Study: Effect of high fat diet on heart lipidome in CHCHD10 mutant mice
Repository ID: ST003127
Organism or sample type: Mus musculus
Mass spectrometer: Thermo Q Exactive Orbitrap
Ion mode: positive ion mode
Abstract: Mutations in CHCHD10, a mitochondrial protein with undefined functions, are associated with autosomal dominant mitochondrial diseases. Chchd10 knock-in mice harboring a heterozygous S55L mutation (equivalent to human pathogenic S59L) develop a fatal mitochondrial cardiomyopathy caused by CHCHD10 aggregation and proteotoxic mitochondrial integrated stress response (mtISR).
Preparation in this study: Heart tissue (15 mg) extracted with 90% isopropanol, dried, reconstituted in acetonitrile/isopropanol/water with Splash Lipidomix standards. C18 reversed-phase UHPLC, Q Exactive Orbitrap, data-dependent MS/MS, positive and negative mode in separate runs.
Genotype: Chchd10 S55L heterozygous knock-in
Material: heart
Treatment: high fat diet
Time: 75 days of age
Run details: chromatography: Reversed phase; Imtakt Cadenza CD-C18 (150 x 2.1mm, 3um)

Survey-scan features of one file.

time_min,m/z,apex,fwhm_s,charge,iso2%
1.97,316.9820,5.2e5,6,-,-
1.97,370.9684,5.2e5,7,-,-
1.97,416.9172,5.0e5,6,-,-
1.97,464.0719,4.9e5,6,-,-
1.97,585.8329,4.9e5,5,-,-
1.97,432.8909,4.7e5,6,-,-
1.97,432.1242,4.6e5,6,-,-
1.97,501.9806,4.6e5,5,-,-
1.97,426.0693,4.5e5,5,-,-
1.97,338.0392,4.4e5,7,-,-
1.97,397.0590,4.2e5,9,-,-
1.97,642.9695,4.2e5,5,-,-
1.97,292.1974,4.2e5,7,-,-
1.97,334.9527,4.1e5,6,-,-
1.97,626.9952,4.1e5,5,-,-
1.97,337.8658,4.0e5,6,-,-
1.97,529.8722,4.0e5,5,-,-
1.97,448.0512,4.0e5,5,-,-
1.97,298.9924,3.8e5,9,-,-
1.97,569.8588,3.8e5,5,-,-
1.97,273.1205,3.7e5,5,-,-
1.97,638.9116,3.7e5,5,-,-
1.97,486.0072,3.7e5,5,-,-
1.97,408.8854,3.7e5,5,-,-
1.97,476.0216,3.6e5,5,-,-
1.97,589.0398,3.4e5,3,-,-
1.97,328.2223,3.4e5,5,-,-
1.97,660.8933,3.4e5,5,-,-
1.97,292.0247,3.4e5,7,-,-
1.97,563.2400,3.3e5,6,-,-
1.97,783.9108,3.2e5,5,-,-
1.97,501.0064,3.1e5,5,-,-
1.97,480.9725,3.0e5,5,-,-
1.97,251.1362,3.0e5,7,-,-
1.97,332.0283,3.0e5,6,-,-
1.97,386.9420,2.8e5,5,-,-
1.99,344.9992,2.8e6,7,1,14
1.99,262.1645,2.7e6,9,1,-
1.99,539.0215,2.6e6,6,-,-
1.99,435.9884,2.6e6,6,1,18
